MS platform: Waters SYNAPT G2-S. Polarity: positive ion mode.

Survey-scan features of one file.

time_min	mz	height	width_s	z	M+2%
11.60	933.7096	5.3e2	17	-	-
11.60	931.7035	4.6e2	25	-	-
11.63	899.7434	7.0e2	17	-	-
11.63	179.1278	6.7e2	34	-	-
11.63	326.2153	6.0e2	20	-	-
11.63	839.6142	4.9e2	9	-	-
11.63	179.0911	4.0e2	13	-	-
11.67	961.6985	6.8e2	110	-	-
11.67	134.0707	6.5e2	25	-	-
11.67	137.0813	6.3e2	133	-	-
11.67	915.7777	5.9e2	76	-	-
11.67	823.3072	5.0e2	13	-	-
11.67	162.1007	5.0e2	25	-	-
11.67	870.6826	4.7e2	86	-	-
11.67	877.6802	4.7e2	11	-	-
11.67	565.5091	4.3e2	17	-	-
11.67	1003.7169	4.2e2	13	-	-
11.70	909.6836	9.9e2	32	-	-
11.70	936.7073	8.9e2	23	-	-
11.70	952.7066	8.5e2	51	-	-
11.70	935.7959	6.9e2	32	-	-
11.70	920.7898	5.2e2	21	-	-
11.74	909.7153	1.1e3	39	-	-
11.74	918.7010	1.0e3	36	-	-
11.74	631.4891	7.5e2	114	-	-
11.74	966.7830	6.3e2	51	-	-
11.74	965.7658	5.8e2	36	-	-
11.78	903.6874	9.2e2	72	-	-
11.78	221.1510	8.2e2	21	-	-
11.78	962.7341	7.5e2	23	-	-
11.78	629.5421	7.3e2	64	-	-
11.78	601.4781	6.4e2	21	-	-
11.78	755.6135	5.8e2	55	-	-
11.78	773.5164	5.6e2	11	-	-
11.78	340.2906	5.1e2	134	-	-
11.78	189.1122	4.6e2	59	-	-
11.78	942.7993	3.9e2	30	-	-
11.81	550.4869	9.6e2	114	-	-
11.81	870.7522	9.2e2	67	-	-
11.81	932.7719	8.5e2	85	-	-
11.81	965.7946	4.0e2	13	-	-
11.81	114.1019	3.6e2	25	-	-
11.85	983.6931	1.1e3	57	-	-
11.85	967.7029	8.0e2	9	-	-
11.85	878.7923	7.6e2	45	-	-
11.85	939.7858	7.4e2	25	-	-
11.85	841.7123	4.1e2	13	-	-
11.89	954.7656	1.1e3	17	-	-
11.89	623.4995	5.7e2	45	-	-
11.89	963.7515	5.5e2	35	-	-
11.89	509.4536	4.5e2	36	-	-
11.89	580.5315	4.0e2	15	-	-
11.89	941.7399	3.9e2	21	-	-
11.92	912.7915	8.4e2	25	-	-
11.92	893.8176	6.0e2	40	-	-
11.92	979.7688	4.2e2	55	-	-
11.92	887.7149	3.8e2	17	-	-
11.92	97.0753	3.2e2	41	-	-
11.98	951.6936	8.0e2	34	-	-
11.98	867.7274	7.9e2	99	-	-
11.98	957.7355	5.5e2	23	-	-
11.98	873.8892	5.4e2	53	-	-
11.98	900.8641	5.2e2	14	-	-
11.98	914.7262	5.2e2	49	-	-
11.98	219.1338	5.0e2	25	-	-
11.98	111.0784	4.8e2	79	-	-
11.98	531.4026	3.2e2	19	-	-
11.98	814.6877	2.7e2	23	-	-
12.02	841.6482	6.2e2	28	-	-
12.02	857.6839	6.1e2	40	-	-
12.02	942.7473	4.1e2	46	-	-
12.02	140.1175	3.5e2	47	-	-
12.05	839.7348	9.1e2	60	-	-
12.05	871.7599	7.3e2	40	-	-
12.05	940.7365	7.1e2	9	-	-
12.05	551.3249	6.7e2	13	-	-
12.05	191.1276	5.8e2	57	-	-
12.05	940.7915	4.6e2	21	-	-
12.05	277.2142	4.2e2	41	-	-
12.05	947.7710	3.9e2	19	-	-
12.09	855.7942	9.4e2	23	-	-
12.09	495.2619	8.0e2	11	-	-
12.09	775.5282	6.1e2	15	-	-
12.09	913.7104	5.5e2	11	-	-
12.09	326.2131	5.2e2	78	-	-
12.09	904.8153	5.2e2	28	-	-
12.09	963.7409	5.0e2	23	-	-
12.13	917.6861	8.4e2	30	-	-
12.13	576.5347	7.9e2	106	-	-
12.13	565.5120	4.9e2	17	-	-
12.13	903.8555	4.6e2	41	-	-
12.13	592.4973	4.5e2	49	-	-
12.13	187.0961	4.0e2	41	-	-
12.13	1003.7364	4.0e2	44	-	-
12.13	139.0969	3.8e2	51	-	-
12.16	177.1122	1.1e3	110	-	-
12.16	914.7693	8.8e2	69	-	-
12.16	180.1231	8.5e2	115	-	-
12.16	161.0810	7.9e2	129	-	-
12.16	920.6685	7.5e2	74	-	-
12.16	889.7718	6.8e2	20	-	-
12.16	827.7049	4.2e2	32	-	-
12.16	894.7806	3.8e2	15	-	-
12.16	877.8427	3.4e2	23	-	-
12.20	949.8014	1.0e3	11	-	-
12.20	905.7916	9.6e2	34	-	-
12.20	940.7473	6.7e2	25	-	-
12.20	886.7037	6.5e2	17	-	-
12.20	941.7663	5.4e2	23	-	-
12.20	870.6985	3.4e2	30	-	-
12.24	206.1388	7.9e2	59	-	-
12.24	941.7513	7.7e2	30	-	-
12.24	901.6727	6.9e2	38	-	-
12.24	722.5438	4.8e2	19	-	-
12.24	917.7924	4.4e2	13	-	-
12.24	935.7333	3.8e2	17	-	-
12.24	916.7381	3.7e2	31	-	-
12.24	220.1543	3.6e2	21	-	-
12.27	839.6939	7.2e2	17	-	-
12.27	926.6857	5.9e2	106	-	-
12.27	911.6863	5.2e2	23	-	-
12.27	862.7498	5.0e2	40	-	-
12.27	229.1180	4.1e2	40	-	-
12.27	823.3088	3.4e2	21	3	-
12.31	939.5953	1.1e3	19	-	-
12.31	280.0945	8.7e2	120	-	-
12.31	839.2838	8.6e2	106	-	-
12.31	919.6509	6.3e2	25	-	-
12.31	915.7697	5.5e2	38	-	-
12.31	548.4715	5.4e2	85	-	-
12.31	967.6907	5.1e2	32	-	-
12.31	109.0753	5.0e2	121	-	-
12.31	949.7261	4.3e2	46	-	-
12.35	817.5155	9.4e2	10	-	-
12.35	297.2148	9.1e2	17	-	-
12.35	801.5400	8.7e2	25	-	-
12.35	932.7783	8.5e2	30	-	-
12.35	938.7783	8.1e2	59	-	-
12.35	913.7577	7.3e2	23	-	-
12.35	946.7724	4.7e2	19	-	-
12.35	162.1017	4.0e2	21	-	-
12.35	135.0661	3.7e2	44	-	-
12.40	936.6969	9.2e2	38	1	-
12.40	859.7472	5.3e2	44	-	-
12.40	770.6274	4.3e2	17	-	-
12.40	930.7070	4.1e2	25	-	-
12.44	733.4686	7.6e2	57	-	-
12.44	124.9635	7.0e2	95	-	-
12.44	681.5452	6.3e2	9	-	-
12.44	890.7693	5.9e2	43	-	-
12.44	729.5974	5.5e2	156	-	-
12.44	957.7169	5.0e2	12	-	-
12.44	505.3843	4.5e2	23	-	-
12.44	945.7776	4.1e2	19	-	-
12.44	940.7265	4.0e2	30	-	-
12.44	826.6923	3.6e2	21	-	-
12.48	924.7164	8.0e2	83	-	-
12.48	840.2873	6.4e2	108	-	-
12.48	939.7964	5.7e2	55	-	-
12.48	845.7198	5.5e2	42	-	-
12.48	887.7063	4.8e2	17	-	-
12.48	744.6158	4.0e2	42	-	-
12.48	876.7097	3.9e2	48	-	-
12.48	230.1386	2.7e2	14	-	-
12.51	176.0919	7.6e2	115	-	-
12.51	771.6423	6.2e2	72	1	-
12.51	937.7947	6.0e2	82	-	-
12.51	525.4632	5.4e2	54	-	-
12.51	95.0601	4.8e2	42	-	-
12.51	979.7260	3.9e2	13	-	-
12.51	905.6881	3.7e2	21	-	-
12.55	797.6601	5.8e2	110	-	-
12.55	957.6845	5.3e2	36	-	-
12.55	827.7062	4.2e2	30	-	-
12.55	976.8146	3.8e2	44	-	-
12.59	964.7652	7.6e2	36	-	-
12.59	913.7416	7.6e2	17	-	-
12.59	940.7416	6.8e2	23	-	-
12.59	984.6916	4.7e2	32	-	-
12.59	783.6438	4.4e2	113	-	-
12.59	947.7718	3.7e2	20	-	-
12.59	97.0755	3.6e2	13	-	-
12.62	953.7525	1.0e3	80	-	-
12.62	928.7399	9.4e2	110	-	-
12.62	863.7795	6.7e2	30	-	-
12.62	895.7694	5.3e2	25	-	-
12.62	963.7270	3.6e2	15	-	-
12.62	536.4695	3.2e2	15	-	-
12.66	148.0860	7.2e2	129	-	-
12.66	931.7118	6.9e2	62	-	-
12.66	967.6955	6.2e2	34	-	-
12.66	975.8108	5.7e2	38	-	-
12.66	933.7094	5.0e2	59	-	-
12.66	899.7169	5.0e2	20	-	-
12.66	270.1009	4.2e2	19	-	-
12.66	900.7351	3.8e2	15	-	-
12.66	881.8267	3.6e2	19	-	-
12.66	741.5968	3.5e2	25	-	-
12.70	217.1185	8.0e2	42	-	-
12.70	960.6919	5.9e2	78	-	-
